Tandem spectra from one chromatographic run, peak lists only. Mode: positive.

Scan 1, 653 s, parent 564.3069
564.307 100
206.129 34
95.060 20
188.118 18

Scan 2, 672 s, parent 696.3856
695.381 100
696.385 44

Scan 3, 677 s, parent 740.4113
739.408 100
740.412 40

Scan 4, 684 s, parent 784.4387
783.435 100
784.438 44

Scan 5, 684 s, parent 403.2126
403.212 100
383.718 10
215.128 10
383.215 9
171.102 6

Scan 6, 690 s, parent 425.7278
425.727 100
215.128 13
216.132 8
133.087 8

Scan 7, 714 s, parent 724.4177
724.417 100
199.133 32
206.129 5

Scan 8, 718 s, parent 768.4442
768.443 100
199.132 9

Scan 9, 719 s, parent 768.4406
768.443 100
199.133 27

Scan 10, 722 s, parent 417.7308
417.730 100
199.133 32
89.060 9
109.101 9

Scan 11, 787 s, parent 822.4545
821.451 100
822.453 44

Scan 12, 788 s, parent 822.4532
821.450 100
822.454 46

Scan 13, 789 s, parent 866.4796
865.476 100
866.479 50

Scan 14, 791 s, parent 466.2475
466.246 100
215.128 36
121.076 8
239.164 7
133.085 6
83.085 6

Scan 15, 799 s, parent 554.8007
554.801 100
215.128 43
199.134 13
216.131 9

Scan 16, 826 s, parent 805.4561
805.455 100
199.134 4

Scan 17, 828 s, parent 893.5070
893.507 100

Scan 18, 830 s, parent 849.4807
849.482 100

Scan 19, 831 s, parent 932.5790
199.133 100
215.128 49
932.576 16
200.137 11
109.102 7
259.155 5
303.181 5
216.131 5
67.054 5
97.101 4
243.160 4
347.206 4
331.212 4
89.060 4

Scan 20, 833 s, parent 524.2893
524.288 100
199.133 31
215.128 13
200.137 5
109.101 4
67.053 3

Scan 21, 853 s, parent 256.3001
256.300 100
254.268 47
120.987 3

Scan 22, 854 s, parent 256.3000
256.300 100
254.267 12
144.175 5

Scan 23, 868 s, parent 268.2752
268.276 100
100.087 3
98.072 1

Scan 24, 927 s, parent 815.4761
815.476 100
325.274 5
171.137 4
215.129 3
307.264 2
89.060 2

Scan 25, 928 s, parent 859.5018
859.503 100
325.275 6
171.138 4
133.087 3
215.127 2

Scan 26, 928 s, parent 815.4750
815.475 100
325.275 4
215.128 2
89.059 2

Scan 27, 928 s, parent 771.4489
771.450 100

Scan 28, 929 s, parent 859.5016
859.502 100
325.274 7
171.138 4
133.086 3
177.112 2

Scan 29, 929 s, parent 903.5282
903.528 100
325.273 5

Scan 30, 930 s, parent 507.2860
507.285 100
190.128 21
496.295 11
496.795 10
89.061 6
325.275 5
133.085 3
497.300 3
199.133 3

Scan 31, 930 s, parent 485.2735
485.271 100
190.128 26
474.281 12
89.059 8
133.087 4
474.778 4
475.284 4

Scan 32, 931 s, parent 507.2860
507.284 100
190.128 13
496.295 12
496.796 11
133.087 6
325.274 5

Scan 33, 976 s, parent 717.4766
717.475 100
307.263 4

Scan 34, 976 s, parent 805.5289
805.527 100

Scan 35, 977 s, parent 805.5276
805.529 100
372.276 3
803.505 2

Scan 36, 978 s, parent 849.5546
849.554 100
847.535 3

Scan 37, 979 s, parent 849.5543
849.554 100
847.531 3
372.275 3

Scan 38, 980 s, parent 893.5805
893.579 100

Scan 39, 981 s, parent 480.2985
480.297 100
307.263 7
478.283 7
95.086 6
89.060 4

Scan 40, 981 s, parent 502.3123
502.311 100
307.262 13
500.294 9
133.086 7
500.797 5
95.086 4

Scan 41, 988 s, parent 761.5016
761.502 100
307.264 3
759.484 2

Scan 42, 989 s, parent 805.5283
805.528 100
307.263 2
372.275 2

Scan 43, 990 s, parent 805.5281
805.527 100
307.262 3
372.275 2

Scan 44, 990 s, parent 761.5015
761.502 100
307.262 3
759.478 2
372.276 2

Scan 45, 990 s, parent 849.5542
849.553 100
372.272 2
847.533 2

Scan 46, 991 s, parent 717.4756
717.475 100
307.265 4

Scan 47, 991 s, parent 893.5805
893.578 100
372.274 3

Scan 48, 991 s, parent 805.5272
805.529 100
307.265 3
803.506 2
372.273 2
133.086 1

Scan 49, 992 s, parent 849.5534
849.554 100
847.529 2

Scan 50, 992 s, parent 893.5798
893.581 100
372.275 3

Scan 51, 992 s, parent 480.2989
480.298 100
478.282 8
307.263 6
478.783 6
95.085 4
89.059 3
109.102 3
133.086 3
81.070 3

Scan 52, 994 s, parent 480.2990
480.297 100
307.264 8
478.281 7
478.783 7
245.227 5
81.070 5
95.085 3
93.070 3
133.087 3
263.236 3

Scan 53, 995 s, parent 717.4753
717.475 100
307.263 3

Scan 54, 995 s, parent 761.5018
761.502 100
307.264 3
372.274 1

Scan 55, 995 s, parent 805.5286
805.527 100
307.263 3
372.274 2

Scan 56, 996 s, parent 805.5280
805.528 100
307.264 2

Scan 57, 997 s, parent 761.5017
761.501 100
307.263 3

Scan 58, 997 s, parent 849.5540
849.553 100
307.263 2
551.302 1

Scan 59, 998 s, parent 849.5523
849.554 100
551.306 1
133.086 1
307.262 1

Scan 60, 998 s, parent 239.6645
218.135 100
225.145 54
165.105 27
167.074 13
230.096 10

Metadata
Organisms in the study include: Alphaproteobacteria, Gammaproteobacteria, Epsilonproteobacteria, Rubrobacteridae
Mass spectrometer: maXis
Study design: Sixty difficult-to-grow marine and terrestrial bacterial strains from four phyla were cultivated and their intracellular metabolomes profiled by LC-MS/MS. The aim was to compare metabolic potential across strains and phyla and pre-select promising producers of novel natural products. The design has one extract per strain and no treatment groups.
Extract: acetone extract of biomass
Material: bacterial cells
Method: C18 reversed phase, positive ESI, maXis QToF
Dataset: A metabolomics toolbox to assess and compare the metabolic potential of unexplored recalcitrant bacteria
